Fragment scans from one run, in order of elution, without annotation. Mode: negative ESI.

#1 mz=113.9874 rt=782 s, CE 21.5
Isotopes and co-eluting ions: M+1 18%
TALL (>20%): 68.978; 68.994; 69.998
SHORT (<5%): 113.987; 97.929

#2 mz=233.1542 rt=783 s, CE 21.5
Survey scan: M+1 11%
TALL (>20%): 233.154
SHORT (<5%): 83.049; 57.901; 113.888; 52.004

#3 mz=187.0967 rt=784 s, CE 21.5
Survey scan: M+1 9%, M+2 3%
TALL (>20%): 187.097; 125.096
MEDIUM (5-20%): 159.892
SHORT (<5%): 87.007

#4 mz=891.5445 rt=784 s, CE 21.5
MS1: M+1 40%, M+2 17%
TALL (>20%): 112.984
MEDIUM (5-20%): 68.994
SHORT (<5%): 489.168; 272.030

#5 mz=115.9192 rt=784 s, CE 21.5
TALL (>20%): 115.919
MEDIUM (5-20%): 99.924
SHORT (<5%): 97.265

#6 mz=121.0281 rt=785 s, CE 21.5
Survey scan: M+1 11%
TALL (>20%): 121.028; 70.801
MEDIUM (5-20%): 95.532; 117.978
SHORT (<5%): 99.586; 57.295; 71.713; 50.287; 59.601; 65.302

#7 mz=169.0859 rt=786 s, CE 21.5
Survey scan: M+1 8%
TALL (>20%): 125.096; 169.086; 71.218
MEDIUM (5-20%): 71.049; 54.609

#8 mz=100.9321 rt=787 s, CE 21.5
TALL (>20%): 100.932
SHORT (<5%): 68.055; 57.968

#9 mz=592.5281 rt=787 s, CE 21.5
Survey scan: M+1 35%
TALL (>20%): 61.987
MEDIUM (5-20%): 395.389
SHORT (<5%): 583.670; 196.910; 423.055; 360.090; 372.146; 115.136; 238.757; 87.068

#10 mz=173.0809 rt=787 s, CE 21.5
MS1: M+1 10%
TALL (>20%): 173.081; 111.080
MEDIUM (5-20%): 72.085
SHORT (<5%): 68.915

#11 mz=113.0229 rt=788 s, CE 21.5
TALL (>20%): 68.994

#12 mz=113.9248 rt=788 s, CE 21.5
TALL (>20%): 68.994; 69.998; 113.925
MEDIUM (5-20%): 97.930
SHORT (<5%): 101.048; 110.920

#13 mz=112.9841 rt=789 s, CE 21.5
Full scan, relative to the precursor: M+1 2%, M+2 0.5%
TALL (>20%): 68.994
MEDIUM (5-20%): 112.984

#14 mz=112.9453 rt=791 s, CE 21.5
TALL (>20%): 68.994

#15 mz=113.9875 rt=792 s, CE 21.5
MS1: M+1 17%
TALL (>20%): 68.994; 69.998; 113.987
MEDIUM (5-20%): 70.926; 70.930; 97.930
SHORT (<5%): 79.023

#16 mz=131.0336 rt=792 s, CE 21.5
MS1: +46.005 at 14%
TALL (>20%): 87.044; 131.034; 113.925

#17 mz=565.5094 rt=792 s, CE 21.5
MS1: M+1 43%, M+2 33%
TALL (>20%): 71.222; 71.218; 537.607; 88.807; 61.334; 159.272; 298.342; 59.788; 75.320; 73.332

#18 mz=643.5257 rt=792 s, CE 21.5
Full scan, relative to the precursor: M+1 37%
TALL (>20%): 112.984
MEDIUM (5-20%): 68.994

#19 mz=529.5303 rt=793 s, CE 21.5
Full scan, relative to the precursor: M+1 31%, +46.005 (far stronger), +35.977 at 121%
TALL (>20%): 529.533
MEDIUM (5-20%): 266.249
SHORT (<5%): 499.524; 270.282; 240.233; 244.266; 241.216; 497.505; 282.244; 223.206

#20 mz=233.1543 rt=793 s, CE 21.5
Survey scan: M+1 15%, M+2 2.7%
TALL (>20%): 233.154
SHORT (<5%): 98.916; 83.048; 74.919; 78.025; 74.055; 187.779

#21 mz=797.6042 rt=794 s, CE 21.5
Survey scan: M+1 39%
TALL (>20%): 737.583; 288.292; 241.217
MEDIUM (5-20%): 81.956
SHORT (<5%): 737.715; 795.501; 648.269; 154.144; 69.909; 116.870

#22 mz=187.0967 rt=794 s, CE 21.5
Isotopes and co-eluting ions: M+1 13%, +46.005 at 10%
TALL (>20%): 69.015; 187.097; 125.096
MEDIUM (5-20%): 159.893; 158.891; 142.897
SHORT (<5%): 143.898; 137.089

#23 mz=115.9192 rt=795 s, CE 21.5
TALL (>20%): 115.919
MEDIUM (5-20%): 99.924

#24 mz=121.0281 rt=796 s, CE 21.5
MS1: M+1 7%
TALL (>20%): 121.028; 70.842
SHORT (<5%): 84.607; 66.501

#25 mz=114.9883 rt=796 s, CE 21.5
TALL (>20%): 99.924; 68.994
MEDIUM (5-20%): 97.930; 63.888

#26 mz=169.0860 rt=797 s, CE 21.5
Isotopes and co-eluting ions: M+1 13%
TALL (>20%): 125.096; 169.086; 71.218
MEDIUM (5-20%): 71.222; 160.115; 82.368; 70.124; 82.683

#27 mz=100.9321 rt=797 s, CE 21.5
TALL (>20%): 100.932
MEDIUM (5-20%): 70.630
SHORT (<5%): 70.634; 84.591; 73.440; 87.199; 52.410

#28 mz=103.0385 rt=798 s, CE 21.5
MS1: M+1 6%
TALL (>20%): 69.038; 57.033
MEDIUM (5-20%): 103.038; 59.049
SHORT (<5%): 100.924; 50.974; 84.958

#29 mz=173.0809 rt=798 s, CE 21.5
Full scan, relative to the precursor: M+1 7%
TALL (>20%): 173.081; 111.080
MEDIUM (5-20%): 116.927; 115.919; 99.924; 162.192; 91.027; 51.992

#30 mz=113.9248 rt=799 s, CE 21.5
TALL (>20%): 68.994; 69.998; 113.925; 70.949
MEDIUM (5-20%): 70.953; 97.930
SHORT (<5%): 58.050

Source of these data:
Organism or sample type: Solanum lycopersicum
MS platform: Thermo Q Exactive Plus Orbitrap
Study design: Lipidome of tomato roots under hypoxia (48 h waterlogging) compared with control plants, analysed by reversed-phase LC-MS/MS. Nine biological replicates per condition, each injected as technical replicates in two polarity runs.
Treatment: control (no waterlogging)
Extract: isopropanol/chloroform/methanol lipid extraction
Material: roots
Strain: Moneymaker
Method: C30 reversed phase, negative mode
Dataset: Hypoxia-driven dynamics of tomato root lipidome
